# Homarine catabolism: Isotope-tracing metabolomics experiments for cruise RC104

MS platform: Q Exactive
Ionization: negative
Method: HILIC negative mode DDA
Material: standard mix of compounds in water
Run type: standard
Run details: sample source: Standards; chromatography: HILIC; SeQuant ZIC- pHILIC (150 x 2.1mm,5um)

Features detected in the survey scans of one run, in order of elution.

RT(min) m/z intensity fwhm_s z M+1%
11.67 66.0085 4.3e4 6 - -
11.67 61.0361 3.2e4 22 - -
11.67 140.0455 2.1e4 27 - -
11.67 69.0080 1.9e4 13 - -
11.67 84.0191 1.8e4 10 - -
11.67 138.0298 1.7e4 31 - -
11.67 98.0347 1.4e4 14 - -
11.67 148.0618 1.2e4 13 - -
11.67 154.0864 1.2e4 8 - -
11.70 158.0299 3.3e4 15 - -
11.70 120.0191 1.3e4 13 - -
11.70 174.0076 1.1e4 11 - -
11.72 196.0538 4.9e4 18 - -
11.72 207.9525 3.3e4 40 - -
11.72 316.9013 2.1e4 29 - -
11.72 293.0449 1.6e4 19 - -
11.72 295.8873 1.4e4 16 - -
11.74 150.9584 4.0e4 69 - -
11.74 61.0263 1.5e4 12 - -
11.74 94.0034 1.1e4 13 - -
11.76 131.0351 4.9e4 7 - -
11.76 174.9402 4.0e4 166 - -
11.76 262.9012 1.5e4 20 - -
11.76 300.9237 1.5e4 27 - -
11.76 290.9223 1.3e4 16 - -
11.76 266.9202 1.3e4 12 - -
11.78 253.9022 2.6e4 23 - -
11.78 322.9182 2.2e4 30 - -
11.78 274.9089 1.7e4 18 - -
11.78 116.0341 1.5e4 42 - -
11.78 154.9463 1.4e4 27 - -
11.82 94.9629 3.7e4 52 - -
11.82 199.9564 1.9e4 92 - -
11.85 61.0172 6.3e4 8 - -
11.85 61.0027 1.3e4 26 - -
11.85 232.9644 1.3e4 14 - -
11.89 89.0133 1.6e4 33 - -
11.89 161.0458 1.3e4 19 - -
11.89 306.8995 1.2e4 18 - -
11.91 144.0556 3.0e4 24 - -
11.91 119.0602 1.4e4 47 - -
11.91 114.9851 1.2e4 32 - -
11.91 110.0235 1.2e4 40 - -
11.93 130.0399 6.6e4 15 - -
11.93 121.0395 6.4e4 31 - -
11.93 118.0399 6.3e4 29 - -
11.93 121.0507 6.2e4 10 - -
11.93 133.0508 6.1e4 36 - -
11.93 107.0431 5.7e4 17 - -
11.93 134.0461 4.7e4 18 - -
11.93 149.0459 3.8e4 6 - -
11.93 150.9584 3.7e4 22 - -
11.93 93.0081 3.6e4 6 - -
11.93 386.0358 3.1e4 10 - -
11.93 90.0085 2.9e4 8 - -
11.93 198.0779 2.2e4 14 - -
11.93 216.0885 1.8e4 8 - -
11.93 119.0239 1.7e4 12 - -
11.93 158.0463 1.6e4 14 - -
11.93 702.0815 1.5e4 19 - -
11.93 129.9585 1.5e4 54 - -
11.93 135.0665 1.5e4 11 - -
11.93 95.0602 1.4e4 30 - -
11.93 200.0935 1.3e4 8 - -
11.93 107.0367 1.2e4 17 - -
11.93 151.0503 1.2e4 9 - -
11.93 132.0192 1.2e4 13 - -
11.95 540.0537 6.0e4 17 - -
11.95 171.0667 5.1e4 22 - -
11.95 175.0617 3.6e4 8 - -
11.95 190.0726 1.5e4 25 - -
11.95 156.0557 1.2e4 24 - -
11.98 165.0184 4.7e4 32 - -
11.98 245.9135 1.1e4 13 - -
12.00 172.9570 4.0e4 29 - -
12.00 244.0151 1.2e4 14 - -
12.00 92.9743 1.2e4 13 - -
12.00 61.0036 1.1e4 31 - -
12.02 186.0251 3.8e4 18 - -
12.02 202.0029 1.8e4 12 - -
12.02 226.0179 1.3e4 9 - -
12.04 168.0269 1.9e4 13 - -
12.06 117.0189 2.1e4 10 - -
12.06 270.0656 1.3e4 39 - -
12.06 268.0164 1.2e4 13 - -
12.08 186.0777 4.9e4 6 - -
12.10 228.0360 2.9e4 13 - -
12.10 93.5233 1.5e4 10 - -
12.10 148.0618 1.4e4 25 - -
12.10 171.0191 1.3e4 21 - -
12.13 170.0450 2.8e4 14 - -
12.13 210.0380 1.6e4 10 - -
12.13 233.9901 1.4e4 17 - -
12.13 164.0820 1.2e4 44 - -
12.15 173.0461 1.9e4 25 - -
12.15 175.9990 1.2e4 21 - -
12.17 265.0792 2.2e4 22 - -
12.17 187.0617 1.9e4 15 - -
12.17 123.0188 1.5e4 61 - -
12.17 166.0613 1.5e4 28 - -
12.17 158.0714 1.4e4 15 - -
12.17 135.0301 1.3e4 9 - -
12.17 158.0462 1.3e4 10 - -
12.17 79.9560 1.3e4 35 - -
12.19 212.8728 4.7e4 22 - -
12.19 211.2805 4.4e4 12 - -
12.19 108.0190 4.1e4 8 - -
12.19 61.1152 3.1e4 22 - -
12.19 61.0199 1.2e4 18 - -
12.19 216.0761 1.1e4 17 - -
12.21 66.0084 5.3e4 10 - -
12.21 138.0662 5.1e4 8 - -
12.21 86.0234 5.1e4 13 - -
12.21 147.0666 5.0e4 11 - -
12.21 96.9761 4.6e4 9 - -
12.21 96.0554 3.5e4 12 - -
12.21 202.0728 2.4e4 31 - -
12.21 104.0241 2.3e4 9 - -
12.21 190.0726 2.2e4 5 - -
12.21 165.0772 2.0e4 12 - -
12.21 107.0367 2.0e4 9 - -
12.21 120.0191 2.0e4 13 - -
12.21 150.0299 1.8e4 27 - -
12.21 161.0458 1.7e4 22 - -
12.21 216.0885 1.7e4 14 - -
12.21 108.0384 1.6e4 62 - -
12.21 117.9275 1.4e4 40 - -
12.21 185.0825 1.3e4 26 - -
12.21 267.9660 1.3e4 19 - -
12.21 174.0775 1.2e4 15 - -
12.21 67.0288 1.1e4 5 - -
12.23 94.0285 1.7e4 13 - -
12.23 265.9503 1.3e4 18 - -
12.25 123.9009 2.1e4 58 - -
12.25 247.0811 1.3e4 13 - -
12.28 61.0166 4.9e4 9 - -
12.28 193.9971 4.5e4 19 - -
12.28 209.9747 1.9e4 12 - -
12.28 231.9744 1.8e4 15 - -
12.28 207.9595 1.4e4 13 - -
12.28 249.9725 1.4e4 13 - -
12.28 305.0591 1.1e4 14 - -
12.28 243.0179 1.1e4 11 - -
12.29 62.9970 6.1e4 13 - -
12.29 191.9815 4.4e4 18 - -
12.29 109.0758 1.4e4 44 - -
12.29 110.0711 1.2e4 9 - -
12.31 251.9883 1.9e4 26 - -
12.34 262.9012 2.1e4 11 - -
12.34 212.0264 1.6e4 10 - -
12.34 232.9239 1.4e4 13 - -
12.34 199.9564 1.3e4 32 - -
12.38 220.9159 1.7e4 23 - -
12.38 241.9228 1.7e4 30 - -
12.41 61.0168 6.2e4 7 - -
12.41 131.0351 4.4e4 13 - -
12.41 61.0040 1.8e4 50 - -
12.41 274.9217 1.8e4 153 - -
12.41 306.8998 1.1e4 24 - -
12.42 211.2804 4.4e4 16 - -
12.42 208.9492 4.4e4 126 - -
12.42 212.0169 4.0e4 94 - -
12.42 274.9091 1.8e4 19 - -
12.42 61.0256 1.7e4 13 - -
12.45 263.9116 1.1e4 10 - -
12.47 178.0021 3.1e4 14 - -
12.47 212.0254 1.8e4 103 - -
12.47 94.0034 1.5e4 9 - -
12.49 662.1019 4.3e4 17 - -
12.49 122.5007 1.7e4 8 - -
12.49 212.1229 1.5e4 81 - -
12.49 236.0058 1.2e4 15 - -
12.51 212.1326 3.4e4 13 - -
12.51 142.0498 2.3e4 10 - -
12.51 254.0039 1.3e4 12 - -
12.53 200.0408 5.6e4 13 - -
12.53 265.9097 1.1e4 8 - -
12.56 182.0426 2.5e4 13 - -
12.56 240.0336 2.2e4 10 - -
12.56 216.0184 2.1e4 15 - -
12.56 211.9119 2.0e4 24 - -
12.56 196.0095 1.9e4 18 - -
12.56 92.9661 1.7e4 103 - -
12.56 274.0094 1.6e4 15 - -
12.56 172.0619 1.5e4 12 - -
12.56 133.0589 1.3e4 27 - -
12.56 663.1050 1.2e4 10 - -
12.58 86.5154 4.6e4 12 - -
12.58 229.9977 2.1e4 10 - -
12.58 258.0317 2.0e4 13 - -
12.58 160.9020 1.9e4 18 - -
12.58 116.0705 1.6e4 16 - -
12.58 61.0026 1.5e4 70 - -
12.58 62.9992 1.3e4 13 - -
12.58 340.9162 1.1e4 30 - -
12.60 74.0234 3.5e4 24 - -
12.60 196.0220 2.4e4 11 - -
12.60 147.0288 1.6e4 31 - -
12.62 230.9669 2.4e4 118 - -
12.62 214.0200 2.1e4 9 - -
12.64 558.0642 4.7e4 14 1 26
12.64 275.4093 1.7e4 7 - -
12.64 236.0022 1.5e4 18 - -
12.64 130.0498 1.4e4 55 - -
12.64 61.0204 1.2e4 11 - -
12.64 199.9564 1.1e4 6 - -
12.66 211.9131 2.4e4 13 - -
12.66 262.9013 2.1e4 8 - -
12.66 283.8797 1.5e4 11 - -
12.66 118.0078 1.3e4 14 - -
12.66 290.9220 1.1e4 15 - -
12.68 270.0655 1.5e4 28 - -
12.71 261.9130 2.0e4 8 - -
12.71 271.9006 1.8e4 17 - -
12.71 226.9636 1.7e4 11 - -
12.72 212.1309 3.6e4 32 - -
12.72 172.9162 1.3e4 36 - -
12.75 210.9857 2.5e4 13 - -
12.75 192.9877 1.6e4 16 - -
12.75 232.9679 1.3e4 12 - -
12.75 286.8883 1.3e4 22 - -
12.75 263.9116 1.2e4 9 - -
12.77 254.9124 1.4e4 17 - -
12.79 105.9347 3.8e4 116 - -
12.79 61.0205 1.2e4 11 - -
12.81 96.9761 5.2e4 48 - -
12.81 117.0181 5.1e4 63 - -
12.81 94.9629 4.6e4 138 - -
12.81 187.9299 1.6e4 8 - -
12.81 316.9013 1.4e4 38 - -
12.81 157.0107 1.2e4 49 - -
12.81 199.9564 1.2e4 12 - -
12.83 232.9238 1.4e4 12 - -
12.83 80.9734 1.2e4 28 - -
12.85 171.0667 6.7e4 6 - -
12.85 130.0399 6.5e4 17 - -
12.85 147.0665 5.3e4 6 - -
12.85 108.0190 5.0e4 6 - -
12.85 189.0773 4.8e4 6 - -
12.85 363.0783 3.6e4 12 - -
12.85 116.0241 3.4e4 9 - -
12.85 96.0554 3.4e4 8 - -
12.85 172.0619 3.4e4 17 - -
12.85 173.0824 2.7e4 17 - -
12.85 184.0621 2.2e4 17 - -
12.85 363.0907 2.0e4 12 - -
12.85 138.0297 1.9e4 7 - -
12.85 165.0771 1.8e4 22 - -
12.85 216.0884 1.7e4 15 - -
12.85 192.9752 1.4e4 20 - -
12.88 628.0432 2.5e4 9 - -
12.88 156.0556 1.1e4 31 - -
12.88 118.0078 1.1e4 8 - -
12.93 150.9584 4.1e4 54 - -
12.93 82.5023 1.4e4 9 - -
12.94 61.0019 1.7e4 28 - -
12.94 193.9724 1.6e4 74 - -
12.94 116.0340 1.1e4 24 - -
12.97 178.9593 2.2e4 19 - -
12.97 239.9443 1.8e4 17 - -
12.97 264.9279 1.7e4 32 - -
12.99 78.9577 2.7e4 17 - -
12.99 279.9625 1.6e4 9 - -
12.99 237.9440 1.5e4 17 - -
12.99 281.9452 1.2e4 12 - -
13.00 214.9330 3.9e4 5 - -
13.00 202.0728 2.2e4 18 - -
13.00 151.0503 1.4e4 19 - -
13.00 117.0193 1.2e4 18 - -
13.00 212.3610 1.1e4 9 - -
13.02 157.0510 7.0e4 5 - -
13.02 159.0667 5.8e4 5 - -
13.02 168.9898 5.7e4 14 - -
13.02 107.0431 5.5e4 17 - -
13.02 107.0238 5.3e4 10 - -
13.02 162.0663 4.6e4 16 - -
13.02 93.0081 4.6e4 7 - -
13.02 125.0345 4.6e4 6 - -
13.02 66.0084 4.5e4 6 - -
13.02 175.0616 4.3e4 5 - -
13.02 207.9764 4.2e4 18 - -
13.02 108.0190 3.8e4 5 - -
13.02 149.0458 3.3e4 5 - -
13.02 90.0084 3.1e4 9 - -
13.02 144.0556 2.8e4 24 - -
13.02 161.0459 2.7e4 6 - -
13.02 110.0428 2.5e4 18 - -
13.02 190.0725 2.5e4 9 - -
13.02 166.0613 2.1e4 5 - -
13.02 140.0454 2.0e4 22 - -
13.02 133.0396 2.0e4 27 - -
13.02 161.0822 1.9e4 6 - -
13.02 133.0589 1.9e4 4 - -
13.02 166.0136 1.8e4 24 - -
13.02 247.9694 1.6e4 16 - -
13.02 265.9674 1.6e4 17 - -
13.02 119.0602 1.6e4 17 - -
13.02 150.0299 1.5e4 27 - -
13.02 241.8948 1.2e4 10 - -
13.02 61.0100 1.2e4 14 - -
13.02 110.0235 1.2e4 27 - -
13.02 132.0192 1.2e4 18 - -
13.05 121.0282 2.8e4 14 - -
13.05 189.9784 2.6e4 15 - -
13.05 223.9542 2.3e4 12 - -
13.07 61.0169 6.7e4 11 - -
13.07 245.9383 1.9e4 18 - -
13.07 71.0125 1.2e4 18 - -
13.09 211.9131 1.6e4 5 - -
13.09 271.9006 1.6e4 10 - -
13.09 115.0500 1.5e4 74 - -
13.12 233.9060 1.3e4 28 - -
13.12 357.8952 1.1e4 13 - -
13.13 211.2801 3.9e4 13 - -
13.13 228.0272 2.9e4 10 - -
13.13 253.9023 2.7e4 30 - -
13.13 88.0027 1.1e4 65 - -
13.15 284.2674 1.7e4 55 - -
13.15 100.0028 1.4e4 17 - -
13.15 261.9130 1.4e4 28 - -
13.15 211.0665 1.4e4 21 - -
13.18 220.9159 2.0e4 53 - -
13.18 239.9493 1.2e4 5 - -
13.18 135.0301 1.1e4 18 - -
13.18 107.0367 1.1e4 14 - -
13.20 103.0024 2.2e4 35 - -
13.20 240.9458 1.6e4 18 - -
13.20 114.9851 1.6e4 37 - -
13.20 61.1151 1.5e4 6 - -
13.20 112.9980 1.2e4 11 - -
13.20 256.9108 1.2e4 14 - -
13.24 171.0667 4.6e4 6 - -
13.24 150.9584 4.4e4 35 - -
13.24 135.9815 2.0e4 86 - -
13.24 216.0884 1.7e4 7 - -
13.24 133.0589 1.6e4 16 - -
13.26 267.9024 1.7e4 31 - -
13.26 117.0909 1.3e4 33 - -
13.26 150.9370 1.1e4 32 - -
13.28 198.9554 4.9e4 160 - -
13.28 133.0130 1.6e4 10 - -
13.28 212.3610 1.2e4 8 - -
13.30 61.0168 5.8e4 5 - -
13.30 96.9835 1.1e4 17 - -
13.33 211.2805 3.8e4 7 - -
13.33 295.8871 1.7e4 25 - -
13.33 250.9810 1.1e4 14 - -
13.35 61.0161 5.4e4 14 - -
13.35 96.9761 4.1e4 23 - -
13.35 447.9912 2.5e4 14 - -
13.35 203.9283 2.0e4 43 - -
13.35 246.9294 1.6e4 38 - -
13.35 239.1397 1.4e4 19 - -
13.37 220.9702 2.2e4 17 - -
13.37 210.0777 1.1e4 19 - -
13.40 272.9241 6.3e4 119 - -
13.40 260.0256 3.1e4 13 - -
13.40 211.9124 1.7e4 33 - -
13.41 61.0161 4.7e4 9 - -
13.41 466.0017 4.2e4 19 - -
13.41 121.0283 2.7e4 18 - -
13.44 141.0003 7.0e4 54 - -
13.44 188.9536 6.2e4 188 1 16
13.44 134.0460 4.3e4 23 - -
13.44 61.0361 4.1e4 36 - -
13.44 221.1540 1.6e4 95 - -
13.44 199.9564 1.4e4 70 - -
13.44 199.1696 1.4e4 115 - -
13.44 115.0028 1.3e4 123 - -
13.44 280.9917 1.2e4 10 - -
13.46 248.9730 1.2e4 19 - -
13.46 125.8991 1.1e4 7 - -
13.52 68.0129 6.9e4 26 - -
13.52 66.0085 5.7e4 15 - -
13.52 211.2804 4.6e4 28 - -
13.52 212.8729 4.6e4 19 - -
13.52 133.0131 3.9e4 20 - -
13.52 76.9867 2.2e4 33 - -
13.52 69.0081 1.7e4 22 - -
13.52 264.9872 1.4e4 27 - -
13.54 125.0345 3.2e4 17 - -
13.54 212.2371 2.7e4 23 - -
13.54 241.8947 1.6e4 29 - -
13.54 256.9107 1.5e4 6 - -
13.54 100.0028 1.4e4 5 - -
13.54 62.9993 1.1e4 10 - -
13.56 107.0431 5.8e4 52 - -
13.56 162.0663 4.1e4 14 - -
13.56 149.9616 3.9e4 171 - -
13.56 172.0619 2.7e4 17 - -
13.56 202.0727 2.7e4 35 - -
13.56 152.0455 2.5e4 13 - -
13.56 190.0726 2.5e4 12 - -
13.56 133.0590 2.1e4 18 - -
13.56 135.0665 2.0e4 20 - -
13.56 184.0620 1.8e4 10 - -
13.56 275.9075 1.8e4 15 - -
13.56 230.1043 1.5e4 10 - -
13.56 183.0668 1.5e4 20 - -
13.56 67.0289 1.3e4 10 - -
